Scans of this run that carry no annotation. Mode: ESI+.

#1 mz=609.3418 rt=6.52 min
113.0307 | 8 / 134.9771 | 7 / 145.0317 | 10 / 164.0580 | 8 / 205.0578 | 8 / 341.9954 | 8 / 354.8260 | 7 / 357.1140 | 7
395.1983 | 8 / 418.1017 | 14 / 432.9634 | 7 / 433.3054 | 8 / 439.4543 | 7 / 456.8830 | 8 / 490.8345 | 8 / 515.3523 | 8
531.3747 | 8 / 535.3580 | 9 / 543.8039 | 8 / 561.0844 | 8 / 593.3559 | 8 / 609.3423 | 100

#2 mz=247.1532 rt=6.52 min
122.9900 | 7 / 124.0621 | 100 / 125.0638 | 22 / 148.0504 | 9 / 154.0668 | 10 / 157.0774 | 11 / 160.9539 | 9 / 165.0965 | 11
176.1034 | 9 / 191.0446 | 6 / 206.1213 | 15 / 207.1139 | 6 / 212.1272 | 25 / 213.1309 | 7 / 215.7861 | 9 / 221.1307 | 5

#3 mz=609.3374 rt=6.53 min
110.0393 | 7 / 133.0757 | 7 / 259.1976 | 6 / 262.0572 | 7 / 311.1397 | 6 / 314.0470 | 8 / 322.8997 | 8 / 347.1401 | 8
401.2715 | 9 / 404.9116 | 8 / 430.2555 | 6 / 444.8015 | 6 / 460.9531 | 6 / 515.7505 | 7 / 528.2257 | 7 / 553.2769 | 7
560.9661 | 7 / 566.0213 | 7 / 570.7017 | 6 / 606.4022 | 6 / 607.1424 | 7 / 609.3409 | 100

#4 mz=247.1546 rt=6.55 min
80.9413 | 5 / 107.0317 | 4 / 124.0608 | 100 / 125.0645 | 10 / 125.9647 | 7 / 164.9438 | 7 / 174.0413 | 7 / 176.0950 | 9
176.9881 | 5 / 182.9741 | 8 / 185.1071 | 8 / 191.0155 | 7 / 193.1051 | 8 / 203.1201 | 7 / 203.1494 | 7 / 212.1298 | 26
212.2484 | 5 / 221.1340 | 7 / 224.9061 | 7 / 239.0945 | 8 / 247.1515 | 24

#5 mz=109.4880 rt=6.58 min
77.9694 | 13 / 78.9679 | 15 / 81.9056 | 10 / 86.9732 | 100 / 90.9185 | 10 / 95.9790 | 54 / 97.9808 | 23 / 98.9186 | 13
99.9210 | 19 / 100.9154 | 9

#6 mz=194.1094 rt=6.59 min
108.9363 | 19 / 112.9620 | 20 / 135.0197 | 100 / 136.0179 | 17 / 140.9369 | 25 / 140.9802 | 25 / 151.9540 | 20 / 154.9495 | 45
159.0916 | 23 / 164.9611 | 23 / 167.0422 | 34 / 168.9059 | 29 / 170.9499 | 18 / 183.9769 | 25 / 189.1084 | 25 / 191.1011 | 27

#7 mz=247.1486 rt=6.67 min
81.9940 | 5 / 83.0328 | 4 / 124.0599 | 100 / 125.0646 | 11 / 148.0710 | 6 / 167.0764 | 4 / 169.9948 | 5 / 178.0655 | 5
181.0651 | 4 / 185.1064 | 5 / 186.0556 | 4 / 186.8857 | 4 / 194.1138 | 12 / 203.1193 | 5 / 205.0655 | 6 / 212.1272 | 18
215.1025 | 7 / 224.8990 | 5 / 230.1205 | 4 / 245.0758 | 5

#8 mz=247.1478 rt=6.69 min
124.0608 | 100 / 142.9161 | 6 / 148.0709 | 4 / 151.1251 | 5 / 165.0890 | 8 / 165.1060 | 6 / 166.0997 | 10 / 177.0237 | 7
186.1163 | 6 / 203.1200 | 12 / 206.1215 | 5 / 206.8786 | 4 / 212.1276 | 12 / 220.9792 | 5 / 221.1323 | 7 / 223.1566 | 6
239.1040 | 5 / 247.1464 | 36

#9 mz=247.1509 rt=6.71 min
83.0533 | 12 / 107.0403 | 8 / 109.9490 | 10 / 124.0612 | 100 / 126.0782 | 7 / 172.9956 | 10 / 176.0994 | 8 / 184.9884 | 8
185.1076 | 10 / 193.1055 | 6 / 194.1121 | 10 / 195.1164 | 7 / 196.0441 | 10 / 199.0691 | 8 / 203.1167 | 9 / 212.1249 | 24
213.1293 | 7 / 216.1466 | 8 / 221.1269 | 8 / 223.0052 | 10 / 223.9390 | 8 / 247.1508 | 17

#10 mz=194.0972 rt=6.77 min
82.9978 | 7 / 110.9833 | 6 / 131.0554 | 6 / 134.0531 | 11 / 135.0182 | 25 / 135.8907 | 14 / 138.8834 | 8 / 151.9075 | 6
153.9158 | 6 / 161.9454 | 10 / 162.9653 | 9 / 164.9652 | 9 / 175.0529 | 8 / 178.9045 | 7 / 187.9392 | 4 / 194.0963 | 100

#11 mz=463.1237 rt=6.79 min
167.0350 | 21 / 180.8629 | 11 / 193.1078 | 12 / 207.0125 | 34 / 210.9923 | 12 / 217.0678 | 12 / 223.0494 | 100 / 224.0476 | 27
225.0280 | 58 / 237.9787 | 10 / 281.0384 | 43 / 282.0362 | 13 / 283.0305 | 18 / 297.0800 | 15 / 299.0496 | 52 / 300.0514 | 43
303.0408 | 11 / 359.0146 | 10 / 371.0990 | 23 / 373.0928 | 13 / 385.7000 | 11 / 400.8013 | 11

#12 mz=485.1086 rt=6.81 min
123.0134 | 2 / 153.1132 | 2 / 154.9874 | 1 / 224.0577 | 1 / 239.1906 | 1 / 247.8916 | 1 / 266.8181 | 1 / 295.7046 | 2
315.1200 | 1 / 320.1331 | 1 / 352.9608 | 1 / 366.1032 | 1 / 387.1873 | 2 / 394.1059 | 1 / 420.2799 | 1 / 424.0336 | 2
424.7110 | 1 / 459.1108 | 1 / 459.3002 | 1 / 482.8794 | 1 / 483.2374 | 1 / 485.1091 | 100

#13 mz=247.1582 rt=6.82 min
100.9437 | 6 / 107.0355 | 5 / 124.0612 | 100 / 125.0630 | 21 / 129.0667 | 4 / 175.0900 | 4 / 190.9342 | 4 / 194.1149 | 10
194.8597 | 4 / 194.9558 | 5 / 203.1197 | 5 / 212.1276 | 25 / 213.1251 | 5 / 221.1338 | 14 / 223.9279 | 4 / 225.0780 | 5

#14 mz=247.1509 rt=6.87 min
100.9453 | 6 / 114.9433 | 6 / 124.0615 | 100 / 138.9838 | 5 / 142.9482 | 5 / 152.0635 | 6 / 155.0802 | 5 / 176.1010 | 8
178.0203 | 7 / 178.1034 | 5 / 196.9954 | 7 / 203.1194 | 17 / 204.9277 | 5 / 206.1212 | 5 / 209.0530 | 6 / 211.0924 | 5
212.1346 | 6 / 221.1391 | 10 / 224.9149 | 4 / 225.9525 | 4 / 247.1525 | 25

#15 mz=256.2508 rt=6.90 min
88.0440 | 11 / 101.0326 | 5 / 113.0312 | 8 / 115.0542 | 13 / 120.8601 | 9 / 121.0359 | 10 / 125.0810 | 8 / 127.9737 | 15
133.0759 | 5 / 135.0938 | 8 / 139.0106 | 14 / 154.0183 | 10 / 163.1215 | 11 / 167.0652 | 8 / 175.9394 | 14 / 196.8555 | 6
201.9342 | 7 / 215.1322 | 18 / 220.1227 | 12 / 237.1254 | 7 / 256.2492 | 100

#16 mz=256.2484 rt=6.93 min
81.0404 | 4 / 97.0713 | 6 / 102.0613 | 8 / 107.9730 | 5 / 114.9251 | 4 / 117.0253 | 5 / 119.0574 | 4 / 120.9782 | 3
123.0880 | 4 / 137.1088 | 4 / 163.1248 | 6 / 165.0006 | 4 / 168.9690 | 4 / 173.0637 | 5 / 177.1569 | 3 / 185.8415 | 5
198.9656 | 4 / 219.1943 | 10 / 237.0554 | 3 / 250.9215 | 3 / 252.9220 | 3 / 256.2497 | 100

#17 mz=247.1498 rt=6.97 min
83.0280 | 4 / 124.0610 | 100 / 125.0635 | 14 / 131.0241 | 6 / 148.0619 | 7 / 165.1021 | 5 / 185.1063 | 6 / 194.1154 | 7
203.1239 | 6 / 212.1273 | 7 / 247.1537 | 19

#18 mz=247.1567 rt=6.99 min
124.0612 | 100 / 125.0603 | 10 / 130.9755 | 5 / 148.0636 | 15 / 190.0894 | 5 / 203.1234 | 12 / 206.1213 | 5 / 212.1337 | 6
215.1319 | 4 / 221.1347 | 14

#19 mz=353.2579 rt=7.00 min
113.0518 | 9 / 117.0423 | 9 / 131.0620 | 8 / 135.0920 | 7 / 166.1122 | 7 / 173.1164 | 7 / 181.1748 | 7 / 210.9499 | 9
235.1440 | 7 / 241.0416 | 8 / 291.0641 | 9 / 291.1458 | 7 / 313.2848 | 42 / 317.2401 | 10 / 319.3220 | 8 / 321.1206 | 8
331.2924 | 100 / 332.2997 | 27 / 350.3356 | 8 / 351.1748 | 15 / 351.3379 | 7 / 353.2605 | 42

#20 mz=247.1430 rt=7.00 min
100.9643 | 5 / 124.0617 | 100 / 126.0678 | 4 / 148.0656 | 23 / 165.0900 | 12 / 185.1136 | 13 / 187.0743 | 5 / 189.0895 | 9
203.1158 | 6 / 206.1201 | 6 / 221.1316 | 9

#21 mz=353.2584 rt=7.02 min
74.9914 | 11 / 76.9725 | 17 / 85.0162 | 10 / 129.0495 | 18 / 131.0645 | 12 / 134.0217 | 11 / 135.0934 | 11 / 147.0638 | 11
153.9599 | 12 / 158.9428 | 11 / 177.0639 | 11 / 191.9438 | 12 / 206.8903 | 11 / 210.9471 | 10 / 289.8587 | 12 / 295.1716 | 11
313.2801 | 31 / 315.2712 | 11 / 321.7031 | 10 / 331.2958 | 100 / 332.2977 | 17 / 353.2571 | 91

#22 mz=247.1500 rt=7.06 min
124.0617 | 100 / 125.0642 | 18 / 149.0581 | 4 / 165.0903 | 9 / 189.0995 | 9 / 203.1215 | 10 / 212.1286 | 22 / 219.0003 | 6
221.1292 | 5 / 231.1341 | 9 / 232.1079 | 4 / 232.1305 | 5 / 247.1538 | 25

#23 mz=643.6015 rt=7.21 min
120.9883 | 100 / 136.9863 | 51 / 138.9800 | 29 / 154.9963 | 30 / 158.9419 | 26 / 181.0611 | 39 / 198.9810 | 37 / 238.8494 | 31
249.9859 | 30 / 255.1202 | 25 / 281.0921 | 26 / 340.1797 | 25 / 369.1855 | 31 / 391.3022 | 30 / 409.1361 | 36 / 476.9198 | 32
542.3046 | 32 / 551.1230 | 27 / 561.4169 | 27 / 583.3482 | 25 / 614.9467 | 25 / 627.3960 | 26

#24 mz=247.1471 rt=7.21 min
123.0592 | 7 / 124.0614 | 100 / 124.1083 | 10 / 125.0627 | 11 / 148.0646 | 15 / 176.0993 | 6 / 188.9740 | 7 / 189.0009 | 6
189.1012 | 14 / 191.0075 | 7 / 194.1188 | 10 / 195.1103 | 8 / 202.0555 | 4 / 203.1185 | 6 / 207.1247 | 12 / 211.0107 | 5
212.1241 | 14 / 219.0632 | 6 / 221.1382 | 6 / 229.0205 | 8 / 247.1498 | 40

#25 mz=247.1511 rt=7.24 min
124.0619 | 100 / 125.0628 | 13 / 148.0639 | 6 / 165.0924 | 9 / 206.1254 | 8 / 212.1244 | 8 / 247.1521 | 25

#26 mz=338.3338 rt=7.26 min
80.9160 | 10 / 97.0746 | 19 / 111.0858 | 11 / 113.0320 | 16 / 126.9439 | 10 / 139.1229 | 11 / 160.9110 | 11 / 170.9608 | 11
178.8590 | 11 / 195.0191 | 13 / 209.0594 | 27 / 213.0125 | 12 / 218.9849 | 10 / 262.1388 | 11 / 263.2545 | 11 / 268.0657 | 10
277.1018 | 11 / 296.2900 | 11 / 296.3189 | 14 / 321.2975 | 20 / 336.7837 | 15 / 338.3297 | 100

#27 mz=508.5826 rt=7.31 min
83.0585 | 7 / 97.0372 | 7 / 97.0745 | 5 / 121.0746 | 5 / 135.0988 | 6 / 138.0439 | 6 / 191.0136 | 7 / 195.0832 | 6
214.8772 | 7 / 214.9622 | 8 / 233.0881 | 6 / 282.7911 | 5 / 288.8512 | 5 / 311.1182 | 8 / 340.8261 | 6 / 359.7938 | 7
397.2133 | 6 / 412.9753 | 6 / 418.9355 | 6 / 433.1524 | 6 / 505.3967 | 12 / 508.5774 | 100

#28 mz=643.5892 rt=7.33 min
80.9195 | 15 / 105.0423 | 23 / 121.9918 | 12 / 122.9892 | 13 / 123.0892 | 10 / 136.9834 | 31 / 137.9839 | 11 / 149.1088 | 10
152.9854 | 15 / 170.9908 | 21 / 192.9067 | 13 / 231.0015 | 11 / 250.9124 | 11 / 255.1031 | 11 / 358.1619 | 11 / 393.3031 | 11
503.8094 | 14 / 547.9457 | 15 / 570.1318 | 13 / 624.3940 | 11 / 641.3227 | 11 / 643.5869 | 100

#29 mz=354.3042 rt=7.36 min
76.9731 | 26 / 97.0183 | 11 / 98.8957 | 11 / 99.0341 | 13 / 113.0499 | 17 / 123.0166 | 16 / 128.9291 | 10 / 167.1523 | 12
169.1787 | 12 / 181.0621 | 14 / 193.0984 | 10 / 203.9907 | 12 / 227.2069 | 11 / 258.8839 | 11 / 283.1903 | 10 / 309.0403 | 10
313.2852 | 51 / 314.2912 | 23 / 331.2897 | 100 / 332.2956 | 24 / 349.3054 | 14 / 354.3080 | 64

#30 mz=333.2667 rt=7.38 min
80.9175 | 5 / 97.0374 | 6 / 139.0467 | 8 / 153.0882 | 6 / 164.8493 | 6 / 170.9803 | 6 / 193.1364 | 6 / 235.0835 | 6
235.1082 | 5 / 247.1180 | 5 / 253.0809 | 5 / 258.0621 | 5 / 292.0274 | 6 / 292.8899 | 5 / 293.9603 | 5 / 303.9089 | 8
308.8886 | 9 / 311.2686 | 7 / 315.1698 | 6 / 331.0807 | 6 / 331.1942 | 5 / 333.2664 | 100

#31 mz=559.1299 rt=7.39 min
149.0742 | 5 / 159.0296 | 5 / 168.9172 | 5 / 211.0879 | 5 / 240.0514 | 9 / 268.9883 | 8 / 289.1110 | 7 / 380.7431 | 8
393.1102 | 6 / 414.2930 | 5 / 415.3534 | 7 / 435.1781 | 5 / 445.1105 | 5 / 456.9174 | 7 / 463.9834 | 7 / 475.4268 | 5
511.6502 | 5 / 515.6054 | 7 / 522.9113 | 5 / 545.4152 | 6 / 557.2601 | 5 / 559.1293 | 100

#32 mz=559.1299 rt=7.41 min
126.9479 | 4 / 135.0565 | 5 / 163.0833 | 4 / 197.0952 | 4 / 211.0742 | 5 / 215.0702 | 5 / 248.9704 | 4 / 251.9581 | 3
265.0910 | 4 / 268.9802 | 4 / 277.1210 | 4 / 301.0412 | 5 / 312.1379 | 5 / 373.0944 | 8 / 382.9656 | 4 / 406.0739 | 4
432.1256 | 4 / 501.3968 | 4 / 513.2995 | 3 / 517.8613 | 3 / 548.3284 | 5 / 559.1329 | 100

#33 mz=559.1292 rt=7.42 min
164.9914 | 1 / 184.9544 | 1 / 203.0027 | 1 / 223.0486 | 1 / 226.0480 | 1 / 303.0688 | 1 / 305.1241 | 1 / 315.1526 | 1
341.8613 | 1 / 354.0019 | 1 / 372.1026 | 2 / 373.0362 | 1 / 373.0897 | 1 / 373.1107 | 1 / 374.0856 | 2 / 395.2689 | 1
399.3321 | 1 / 417.0022 | 1 / 467.1571 | 1 / 514.6105 | 1 / 557.1521 | 1 / 559.1301 | 100

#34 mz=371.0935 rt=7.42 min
75.0112 | 6 / 123.0542 | 7 / 135.0972 | 6 / 149.0171 | 6 / 194.1170 | 7 / 222.9175 | 9 / 250.9522 | 6 / 266.9853 | 29
267.9831 | 30 / 268.2497 | 7 / 268.9820 | 7 / 284.9991 | 33 / 286.0005 | 14 / 311.1413 | 8 / 312.7930 | 6 / 350.7665 | 6
355.0611 | 100 / 356.0606 | 24 / 358.0673 | 6 / 369.1386 | 8 / 369.1840 | 6 / 371.0944 | 18

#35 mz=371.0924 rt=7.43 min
131.0618 | 11 / 181.0599 | 10 / 188.9925 | 10 / 221.0959 | 9 / 231.0522 | 11 / 242.9903 | 10 / 246.0950 | 15 / 248.9666 | 15
266.9846 | 57 / 268.9818 | 15 / 281.0432 | 16 / 284.0439 | 10 / 284.9953 | 70 / 285.8125 | 12 / 286.0099 | 10 / 299.0497 | 12
312.1149 | 11 / 355.0615 | 100 / 356.0585 | 27 / 357.0593 | 26 / 368.4188 | 12 / 369.1873 | 22

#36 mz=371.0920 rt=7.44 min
90.9446 | 9 / 127.0889 | 9 / 129.0254 | 12 / 161.0762 | 9 / 183.0752 | 11 / 211.8386 | 8 / 234.0218 | 12 / 265.0120 | 13
266.9848 | 26 / 268.9635 | 9 / 284.9974 | 35 / 295.1768 | 8 / 303.1943 | 11 / 311.1380 | 10 / 314.9120 | 11 / 327.1735 | 10
331.2102 | 10 / 355.0623 | 100 / 356.0638 | 24 / 369.1834 | 20 / 369.2501 | 18 / 371.0969 | 22

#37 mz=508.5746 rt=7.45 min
109.0699 | 8 / 149.1134 | 8 / 158.9047 | 8 / 163.0865 | 6 / 168.9914 | 5 / 197.0948 | 7 / 223.9732 | 8 / 256.9870 | 6
294.1400 | 5 / 305.2390 | 8 / 313.2643 | 5 / 320.8374 | 7 / 351.9491 | 8 / 355.0692 | 8 / 420.0676 | 7 / 457.3769 | 6
463.2257 | 6 / 474.9770 | 7 / 506.2748 | 9 / 506.3332 | 6 / 507.0697 | 8 / 508.5730 | 100

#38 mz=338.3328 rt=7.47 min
85.0344 | 11 / 86.0283 | 11 / 97.0748 | 22 / 109.0727 | 12 / 111.0911 | 20 / 135.0948 | 11 / 140.0831 | 12 / 149.0753 | 10
164.9045 | 11 / 184.9996 | 14 / 191.1361 | 19 / 208.1175 | 13 / 237.0386 | 10 / 268.1255 | 14 / 305.2013 | 11 / 308.8856 | 15
314.9063 | 12 / 321.1745 | 13 / 321.3020 | 33 / 327.2124 | 14 / 336.1781 | 16 / 338.3323 | 100

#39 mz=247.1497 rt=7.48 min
124.0615 | 100 / 125.0635 | 15 / 148.0614 | 14 / 165.0957 | 8 / 203.1237 | 9 / 221.1344 | 10 / 247.1515 | 10

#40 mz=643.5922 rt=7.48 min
120.9867 | 51 / 136.9851 | 48 / 152.9816 | 25 / 170.9959 | 17 / 187.0995 | 16 / 195.0087 | 13 / 281.0894 | 18 / 357.1802 | 18
369.2293 | 14 / 391.3082 | 19 / 392.2976 | 23 / 431.9273 | 18 / 471.7929 | 13 / 594.1699 | 15 / 611.3087 | 15 / 617.5969 | 16
624.4979 | 15 / 625.5803 | 21 / 641.2487 | 13 / 641.3171 | 15 / 641.3448 | 20 / 643.5898 | 100

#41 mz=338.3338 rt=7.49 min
118.9775 | 6 / 127.0484 | 12 / 128.1202 | 8 / 136.0986 | 12 / 151.1287 | 6 / 167.1583 | 11 / 169.0539 | 11 / 173.0757 | 9
214.8568 | 7 / 223.1289 | 9 / 237.0975 | 11 / 241.0619 | 8 / 270.1169 | 8 / 281.8548 | 7 / 298.1719 | 6 / 299.1471 | 6
303.2911 | 14 / 308.8970 | 6 / 319.1404 | 9 / 321.3038 | 17 / 336.1794 | 25 / 338.3346 | 100

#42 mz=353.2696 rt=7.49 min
74.9929 | 17 / 97.0222 | 6 / 103.0278 | 5 / 111.0359 | 6 / 114.0580 | 8 / 129.0503 | 12 / 131.0637 | 12 / 143.0662 | 6
147.0589 | 10 / 165.0623 | 6 / 170.9634 | 6 / 199.0429 | 7 / 249.1241 | 6 / 264.0706 | 8 / 284.8210 | 6 / 295.2209 | 7
313.2801 | 25 / 331.2057 | 6 / 331.2912 | 100 / 332.2938 | 17 / 335.1331 | 6 / 337.9257 | 7

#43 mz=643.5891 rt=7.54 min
120.9877 | 34 / 126.0772 | 9 / 136.9839 | 16 / 137.1079 | 8 / 137.9882 | 8 / 151.0634 | 12 / 152.9816 | 11 / 156.9926 | 9
158.9425 | 10 / 223.0696 | 8 / 227.9394 | 10 / 253.9290 | 10 / 285.9075 | 10 / 287.0294 | 9 / 392.3034 | 15 / 415.1635 | 8
472.8633 | 10 / 601.4877 | 9 / 623.3041 | 8 / 625.5922 | 10 / 626.5886 | 9 / 643.5833 | 100

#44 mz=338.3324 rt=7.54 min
80.9152 | 18 / 82.0416 | 15 / 83.0556 | 32 / 85.0699 | 30 / 86.0290 | 12 / 86.0670 | 15 / 95.0540 | 17 / 101.0306 | 12
114.0635 | 18 / 140.0259 | 15 / 142.1062 | 13 / 153.1370 | 16 / 175.0638 | 14 / 205.0864 | 14 / 209.0555 | 11 / 222.1005 | 9
223.0447 | 11 / 282.9108 | 11 / 297.1270 | 12 / 313.1898 | 14 / 321.3004 | 23 / 338.3360 | 100

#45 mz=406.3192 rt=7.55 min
97.0701 | 29 / 109.0709 | 36 / 121.0238 | 29 / 125.0118 | 50 / 147.0277 | 34 / 169.0260 | 30 / 180.8687 | 41 / 189.0434 | 39
205.0598 | 33 / 211.0731 | 42 / 234.1016 | 32 / 237.0957 | 50 / 277.1228 | 33 / 284.0929 | 29 / 289.9178 | 34 / 306.7574 | 32
339.1066 | 34 / 359.9546 | 33 / 360.3113 | 100 / 364.9577 | 32 / 391.2211 | 31 / 404.2118 | 30

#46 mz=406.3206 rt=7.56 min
80.9881 | 7 / 123.0500 | 6 / 132.0782 | 6 / 157.0738 | 8 / 165.0290 | 5 / 177.0685 | 4 / 184.0534 | 5 / 205.1023 | 5
219.1177 | 5 / 233.0718 | 6 / 279.1920 | 8 / 301.7829 | 5 / 309.0911 | 4 / 321.1185 | 6 / 333.1899 | 6 / 340.6574 | 6
344.1590 | 6 / 345.2245 | 6 / 347.2075 | 6 / 360.3195 | 14 / 383.0263 | 5 / 406.3232 | 100

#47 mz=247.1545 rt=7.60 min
111.0505 | 4 / 124.0619 | 100 / 124.0919 | 5 / 125.0645 | 13 / 148.0633 | 13 / 207.1259 | 4

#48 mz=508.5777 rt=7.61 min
83.0557 | 4 / 137.1097 | 5 / 173.0300 | 4 / 184.8639 | 5 / 193.0631 | 7 / 223.1216 | 6 / 238.0296 | 6 / 249.1281 | 5
257.2955 | 4 / 263.1054 | 7 / 280.2865 | 4 / 296.8096 | 5 / 309.0754 | 6 / 323.1649 | 5 / 333.1837 | 4 / 341.0632 | 6
367.3123 | 5 / 377.1430 | 5 / 391.8532 | 5 / 441.7539 | 5 / 453.2615 | 5 / 508.5801 | 100

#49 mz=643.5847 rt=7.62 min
80.9168 | 20 / 97.0397 | 13 / 118.9693 | 13 / 120.9868 | 53 / 121.9870 | 11 / 123.0162 | 17 / 136.9829 | 25 / 137.9802 | 11
138.9855 | 14 / 253.0614 | 11 / 276.0711 | 10 / 310.1760 | 11 / 332.1882 | 10 / 365.1329 | 10 / 373.2943 | 10 / 391.3068 | 23
392.3013 | 14 / 486.9662 | 11 / 543.4180 | 11 / 579.3237 | 10 / 641.4534 | 15 / 643.5870 | 100

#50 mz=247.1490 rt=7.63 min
82.9161 | 5 / 113.0368 | 4 / 124.0608 | 100 / 125.0643 | 12 / 143.0587 | 5 / 149.0687 | 4 / 176.1010 | 5 / 179.0918 | 5
187.9808 | 4 / 189.0940 | 6 / 203.1178 | 8 / 206.1204 | 9 / 212.1268 | 5

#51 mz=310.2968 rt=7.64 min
80.9152 | 9 / 82.9125 | 10 / 95.0582 | 12 / 124.9962 | 8 / 125.1049 | 9 / 135.0906 | 8 / 140.8802 | 9 / 142.9137 | 9
149.1100 | 8 / 151.1261 | 11 / 155.0447 | 8 / 163.0459 | 7 / 175.0305 | 13 / 177.1436 | 8 / 194.0708 | 10 / 200.8430 | 14
209.1071 | 8 / 251.1734 | 12 / 258.8520 | 8 / 275.0971 | 9 / 298.8931 | 10 / 310.3004 | 100

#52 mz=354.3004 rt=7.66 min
74.9910 | 17 / 76.9722 | 16 / 97.0738 | 11 / 99.0321 | 23 / 101.0117 | 12 / 113.0513 | 13 / 129.0454 | 19 / 151.1263 | 12
193.0694 | 12 / 195.9588 | 13 / 207.9763 | 13 / 235.1140 | 12 / 237.0943 | 14 / 239.2036 | 16 / 295.1437 | 12 / 295.2595 | 27
297.1176 | 18 / 309.1894 | 19 / 313.2797 | 53 / 331.2943 | 100 / 332.2939 | 32 / 339.1997 | 14

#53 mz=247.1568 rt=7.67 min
124.0612 | 100 / 125.0669 | 10 / 127.0427 | 4 / 148.0625 | 6 / 184.0923 | 5 / 221.1329 | 9

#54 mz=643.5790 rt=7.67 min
116.0086 | 11 / 120.9865 | 34 / 121.9856 | 17 / 122.9822 | 14 / 136.9849 | 41 / 138.9916 | 14 / 152.9779 | 17 / 158.0016 | 13
171.0011 | 12 / 184.8729 | 11 / 239.1084 | 10 / 307.1504 | 12 / 321.1543 | 10 / 373.2899 | 17 / 374.2926 | 24 / 385.2270 | 11
391.2997 | 38 / 392.2929 | 21 / 474.3994 | 13 / 584.2771 | 11 / 641.6540 | 10 / 643.5876 | 100

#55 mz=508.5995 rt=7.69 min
80.9150 | 100 / 123.0541 | 64 / 163.0524 | 74 / 205.1429 | 52 / 214.9494 | 64 / 251.1019 | 53 / 252.1154 | 59 / 252.2208 | 64
284.0479 | 55 / 307.8686 | 48 / 311.1452 | 59 / 320.1859 | 48 / 371.2347 | 53 / 372.0138 | 67 / 391.8098 | 52 / 417.3299 | 70
421.1817 | 59 / 428.1296 | 55 / 441.2316 | 65 / 452.0838 | 59 / 452.9037 | 56 / 461.9907 | 50

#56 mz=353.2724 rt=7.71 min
74.9949 | 13 / 76.9726 | 11 / 81.0403 | 10 / 83.0005 | 9 / 97.0189 | 9 / 99.0354 | 31 / 101.0124 | 15 / 113.0498 | 11
131.0623 | 9 / 147.0623 | 10 / 149.0721 | 14 / 163.0481 | 9 / 181.0624 | 9 / 279.0870 | 11 / 283.0343 | 10 / 295.2808 | 11
300.9114 | 11 / 313.2842 | 56 / 331.2914 | 100 / 332.2955 | 18 / 351.1369 | 10 / 351.2119 | 15

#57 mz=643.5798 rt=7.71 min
120.9890 | 100 / 123.0135 | 18 / 136.9849 | 67 / 137.9863 | 28 / 154.9999 | 19 / 170.9677 | 19 / 170.9918 | 60 / 173.1212 | 22
254.8088 | 19 / 286.1092 | 20 / 337.1432 | 17 / 351.1797 | 23 / 356.8257 | 26 / 361.1396 | 21 / 373.2917 | 36 / 374.2857 | 20
391.3059 | 43 / 437.2025 | 17 / 465.8694 | 19 / 484.9527 | 17 / 625.2456 | 18 / 640.5384 | 17

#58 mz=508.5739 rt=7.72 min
85.0707 | 4 / 95.0552 | 4 / 123.0165 | 3 / 139.0512 | 4 / 144.0170 | 5 / 197.0374 | 4 / 213.1002 | 3 / 256.2748 | 4
258.2961 | 4 / 261.1006 | 3 / 269.9631 | 3 / 302.9235 | 4 / 313.0778 | 3 / 313.1487 | 3 / 335.0617 | 3 / 335.1272 | 3
353.9628 | 3 / 402.3146 | 4 / 430.3760 | 4 / 442.1841 | 5 / 447.9707 | 5 / 508.5797 | 100

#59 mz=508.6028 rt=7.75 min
109.0724 | 78 / 154.0363 | 86 / 184.8612 | 74 / 189.9438 | 68 / 196.9782 | 76 / 202.0600 | 94 / 203.1468 | 78 / 236.9501 | 66
256.2862 | 100 / 271.9581 | 74 / 295.8905 | 82 / 316.9118 | 84 / 323.0986 | 68 / 323.1393 | 72 / 366.8431 | 100 / 391.2038 | 66
392.8316 | 74 / 490.8146 | 88 / 491.2084 | 76 / 491.4123 | 80 / 493.3649 | 92 / 493.4369 | 76

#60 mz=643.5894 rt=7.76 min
99.9599 | 8 / 120.9878 | 58 / 150.9719 | 7 / 152.9846 | 14 / 165.0314 | 8 / 188.0858 | 7 / 213.0904 | 12 / 320.1063 | 9
324.8488 | 9 / 328.9701 | 8 / 341.1525 | 9 / 355.2715 | 8 / 373.2860 | 11 / 391.3007 | 36 / 392.2980 | 23 / 403.7243 | 8
517.4469 | 8 / 625.3996 | 8 / 626.5970 | 11 / 641.2659 | 10 / 641.5054 | 10 / 643.5881 | 100

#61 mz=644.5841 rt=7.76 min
120.9883 | 55 / 122.9838 | 11 / 136.9794 | 7 / 139.0526 | 10 / 152.9781 | 13 / 153.9824 | 13 / 156.9828 | 7 / 172.9993 | 10
213.0912 | 7 / 223.0809 | 11 / 269.1941 | 8 / 327.1326 | 8 / 373.2885 | 9 / 389.1929 | 9 / 392.3041 | 13 / 403.1995 | 9
453.1643 | 7 / 608.7812 | 10 / 626.4495 | 8 / 640.9146 | 8 / 641.6038 | 8 / 644.5893 | 100

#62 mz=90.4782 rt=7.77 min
77.9664 | 11 / 78.9688 | 6 / 86.9728 | 100 / 87.9734 | 84

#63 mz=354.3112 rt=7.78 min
74.9945 | 6 / 76.9734 | 9 / 80.9191 | 9 / 97.0177 | 11 / 99.0328 | 15 / 100.0188 | 7 / 113.0552 | 8 / 117.0434 | 11
131.0636 | 11 / 139.0767 | 9 / 145.0787 | 10 / 149.0785 | 6 / 164.9943 | 9 / 165.0299 | 6 / 295.2515 | 9 / 313.2766 | 18
314.2836 | 11 / 331.2929 | 100 / 332.2977 | 11 / 337.3051 | 6 / 352.3658 | 8 / 354.3106 | 72

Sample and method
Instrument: maXis
Study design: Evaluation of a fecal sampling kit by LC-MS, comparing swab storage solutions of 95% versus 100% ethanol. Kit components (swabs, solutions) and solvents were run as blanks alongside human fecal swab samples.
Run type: blank
Title: 20200205 FecalKit LCMS Evaluation
Repository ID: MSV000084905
